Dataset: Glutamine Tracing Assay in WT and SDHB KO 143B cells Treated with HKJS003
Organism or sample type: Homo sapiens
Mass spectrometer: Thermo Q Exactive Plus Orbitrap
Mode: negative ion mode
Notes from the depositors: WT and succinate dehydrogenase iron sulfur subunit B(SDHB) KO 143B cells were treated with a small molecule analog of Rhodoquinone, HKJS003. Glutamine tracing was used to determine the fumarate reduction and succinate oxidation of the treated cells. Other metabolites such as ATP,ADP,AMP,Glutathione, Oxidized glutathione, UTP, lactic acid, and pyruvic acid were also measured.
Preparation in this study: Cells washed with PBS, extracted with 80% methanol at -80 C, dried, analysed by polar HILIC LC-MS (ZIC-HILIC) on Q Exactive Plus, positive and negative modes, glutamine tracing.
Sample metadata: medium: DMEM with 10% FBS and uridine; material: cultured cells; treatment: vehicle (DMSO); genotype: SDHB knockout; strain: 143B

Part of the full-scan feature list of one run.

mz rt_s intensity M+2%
125.035 492 4.0e5 -
144.056 492 3.8e5 -
173.046 492 3.7e5 -
95.024 492 3.5e5 -
146.072 492 3.5e5 -
138.066 492 3.1e5 -
150.030 492 2.9e5 -
94.003 492 2.8e5 -
116.024 492 2.8e5 -
120.019 492 2.4e5 -
200.094 492 2.3e5 -
135.055 492 2.3e5 -
502.176 492 2.1e5 -
383.100 492 2.1e5 -
111.055 492 2.0e5 -
191.057 492 2.0e5 -
160.062 492 2.0e5 -
174.078 492 1.8e5 -
164.082 492 1.8e5 -
203.093 492 1.6e5 -
135.019 492 1.5e5 -
169.051 492 1.5e5 -
115.014 492 1.4e5 -
199.062 492 1.1e5 -
122.024 492 1.1e5 -
392.158 492 1.1e5 -
250.095 492 8.7e4 -
556.174 492 8.3e4 -
201.089 492 6.8e4 -
259.095 492 6.5e4 -
426.131 492 6.1e4 -
238.084 492 5.8e4 -
292.059 492 5.8e4 -
555.155 492 8.1e4 -
528.108 492 6.7e4 -
501.179 492 6.0e4 -
330.130 492 5.1e4 -
346.056 493 4.1e5 -
152.010 493 3.4e5 -
97.039 493 2.7e5 -
201.078 493 2.4e5 -
123.019 493 2.3e5 -
96.055 493 2.2e5 -
196.062 493 2.2e5 -
124.000 493 2.0e5 -
117.019 493 2.0e5 -
161.082 493 1.9e5 -
340.122 493 1.4e5 -
199.073 493 1.4e5 -
213.078 493 1.4e5 -
226.073 493 1.4e5 -
156.056 493 1.3e5 -
176.046 493 1.1e5 -
239.140 493 1.1e5 -
187.073 493 9.9e4 -
124.039 493 9.5e4 -
142.050 493 8.5e4 -
382.048 493 7.8e4 -
407.080 493 7.1e4 -
301.065 493 6.5e4 -
506.125 493 6.3e4 -
264.100 493 5.9e4 -
348.050 493 5.6e4 -
229.073 493 5.5e4 -
432.130 493 5.4e4 -
327.191 493 5.1e4 -
465.137 494 4.1e5 -
320.124 494 1.1e5 -
363.161 494 1.0e5 -
153.078 495 3.0e5 -
286.061 495 2.8e5 -
152.093 495 2.7e5 -
136.990 495 2.3e5 -
146.058 495 2.2e5 -
464.179 495 2.0e5 -
219.064 495 1.7e5 -
106.980 495 1.5e5 -
305.065 495 1.5e5 -
464.141 495 1.3e5 -
447.126 495 1.2e5 -
209.094 495 1.2e5 -
251.018 495 1.1e5 -
257.240 495 1.0e5 -
221.077 495 1.0e5 -
418.001 495 7.5e4 -
241.012 495 6.5e4 -
471.070 495 6.3e4 -
631.141 495 5.9e4 -
364.060 495 5.8e4 -
384.104 495 5.6e4 -
382.104 495 5.6e4 -
242.068 495 5.4e4 -
446.130 495 5.4e4 -
364.092 495 9.6e4 -
277.088 496 3.2e5 -
108.011 496 3.1e5 -
105.063 496 1.8e5 -
343.109 496 1.6e5 -
229.084 496 1.6e5 -
196.054 496 1.2e5 -
